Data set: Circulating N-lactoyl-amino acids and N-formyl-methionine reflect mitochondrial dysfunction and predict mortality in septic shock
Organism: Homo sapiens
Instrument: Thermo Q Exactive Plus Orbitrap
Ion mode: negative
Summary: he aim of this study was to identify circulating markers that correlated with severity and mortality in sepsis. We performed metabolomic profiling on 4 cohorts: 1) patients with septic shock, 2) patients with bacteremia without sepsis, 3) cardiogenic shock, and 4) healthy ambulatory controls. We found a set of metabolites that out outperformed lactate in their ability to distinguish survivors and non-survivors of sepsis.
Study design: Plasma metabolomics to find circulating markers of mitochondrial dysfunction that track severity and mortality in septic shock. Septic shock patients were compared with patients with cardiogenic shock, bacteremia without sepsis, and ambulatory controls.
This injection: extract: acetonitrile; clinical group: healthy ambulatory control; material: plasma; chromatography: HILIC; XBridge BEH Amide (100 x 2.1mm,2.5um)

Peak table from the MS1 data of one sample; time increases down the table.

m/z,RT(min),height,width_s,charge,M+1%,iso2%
110.036,3.27,9.7e4,12,-,-,-
240.028,3.27,9.0e4,12,-,-,-
386.716,3.27,8.8e4,8,-,-,-
271.041,3.27,8.6e4,14,-,-,-
330.754,3.27,8.6e4,8,-,-,-
233.045,3.27,8.4e4,12,-,-,-
313.120,3.27,8.4e4,12,-,-,-
151.022,3.27,8.2e4,8,-,-,-
288.770,3.27,7.6e4,10,-,-,-
236.057,3.27,7.4e4,10,-,-,-
246.099,3.27,6.8e4,12,-,-,-
384.718,3.27,6.7e4,9,-,-,-
135.971,3.27,6.7e4,16,-,-,-
122.036,3.27,6.5e4,7,-,-,-
214.836,3.27,5.4e4,10,-,-,-
291.084,3.27,5.4e4,9,-,-,-
294.993,3.29,1.0e6,12,1,5,-
263.064,3.29,8.9e5,12,-,-,-
279.099,3.29,7.7e5,9,1,14,-
261.007,3.29,7.5e5,14,1,13,7
71.014,3.29,7.5e5,15,-,-,-
304.003,3.29,7.2e5,8,-,-,-
98.025,3.29,5.1e5,25,-,-,-
145.014,3.29,4.1e5,15,-,-,-
167.108,3.29,4.1e5,13,-,-,-
193.062,3.29,4.1e5,12,-,-,-
188.093,3.29,3.8e5,13,-,-,-
257.151,3.29,3.7e5,13,1,19,-
261.087,3.29,3.4e5,7,-,-,-
306.000,3.29,3.2e5,7,-,-,-
211.061,3.29,2.2e5,13,-,-,-
115.004,3.29,2.2e5,16,-,-,-
245.139,3.29,2.2e5,13,-,-,-
132.900,3.29,2.1e5,15,-,-,-
267.135,3.29,2.0e5,14,-,-,-
243.027,3.29,2.0e5,9,-,-,-
361.962,3.29,1.9e5,7,-,-,-
222.077,3.29,1.6e5,10,-,-,-
258.992,3.29,1.6e5,13,-,-,-
175.025,3.29,1.5e5,19,-,-,-
328.756,3.29,1.5e5,8,-,-,-
199.001,3.29,1.5e5,10,-,-,-
257.078,3.29,1.3e5,9,-,-,-
363.959,3.29,1.3e5,6,-,-,-
324.762,3.29,9.4e4,8,-,-,-
300.067,3.29,9.3e4,13,-,-,-
319.977,3.29,8.7e4,6,-,-,-
217.012,3.29,8.2e4,12,-,-,-
419.920,3.29,7.6e4,7,-,-,-
79.957,3.29,7.4e4,14,-,-,-
257.176,3.29,6.8e4,9,-,-,-
221.082,3.29,6.5e4,10,-,-,-
439.161,3.29,6.3e4,13,-,-,-
303.067,3.29,6.0e4,8,-,-,-
339.108,3.29,5.8e4,7,-,-,-
221.053,3.29,5.6e4,14,-,-,-
142.999,3.29,5.4e4,12,-,-,-
198.065,3.29,5.1e4,13,-,-,-
202.960,3.29,4.9e4,9,-,-,-
123.081,3.29,4.2e4,12,-,-,-
151.113,3.31,3.6e5,10,-,-,-
515.286,3.31,3.1e5,8,-,-,-
112.055,3.31,3.0e5,9,-,-,-
134.865,3.31,2.8e5,42,-,-,-
265.061,3.31,2.8e5,13,-,-,-
217.027,3.31,2.7e5,10,-,-,-
211.098,3.31,2.7e5,14,-,-,-
158.939,3.31,1.9e5,13,-,-,-
149.025,3.31,1.8e5,8,-,-,-
371.105,3.31,1.6e5,16,-,-,-
172.098,3.31,1.5e5,12,-,-,-
130.957,3.31,1.5e5,33,-,-,-
112.012,3.31,1.5e5,10,-,-,-
488.193,3.31,1.4e5,12,-,-,-
250.072,3.31,1.3e5,14,-,-,-
204.030,3.31,1.3e5,14,-,-,-
215.033,3.31,1.1e5,15,-,-,-
219.024,3.31,1.1e5,10,-,-,-
249.088,3.31,9.7e4,18,-,-,-
175.001,3.31,9.3e4,12,-,-,-
273.007,3.31,9.0e4,8,-,-,-
225.065,3.31,8.9e4,6,-,-,-
216.994,3.31,8.0e4,19,-,-,-
345.156,3.31,7.9e4,14,-,-,-
182.032,3.31,7.9e4,17,-,-,-
259.027,3.31,7.4e4,10,-,-,-
231.027,3.31,6.5e4,14,-,-,-
292.071,3.31,6.5e4,10,-,-,-
341.124,3.31,5.4e4,14,-,-,-
260.114,3.31,4.9e4,12,-,-,-
280.937,3.31,4.6e4,10,-,-,-
190.054,3.33,4.0e5,14,-,-,-
197.046,3.33,2.6e5,14,-,-,-
200.035,3.33,2.1e5,8,-,-,-
214.997,3.33,1.9e5,16,-,-,-
163.040,3.33,1.9e5,12,-,-,-
447.093,3.33,1.6e5,12,-,-,-
148.035,3.33,1.4e5,6,-,-,-
184.005,3.33,1.1e5,6,-,-,-
94.030,3.33,9.9e4,15,-,-,-
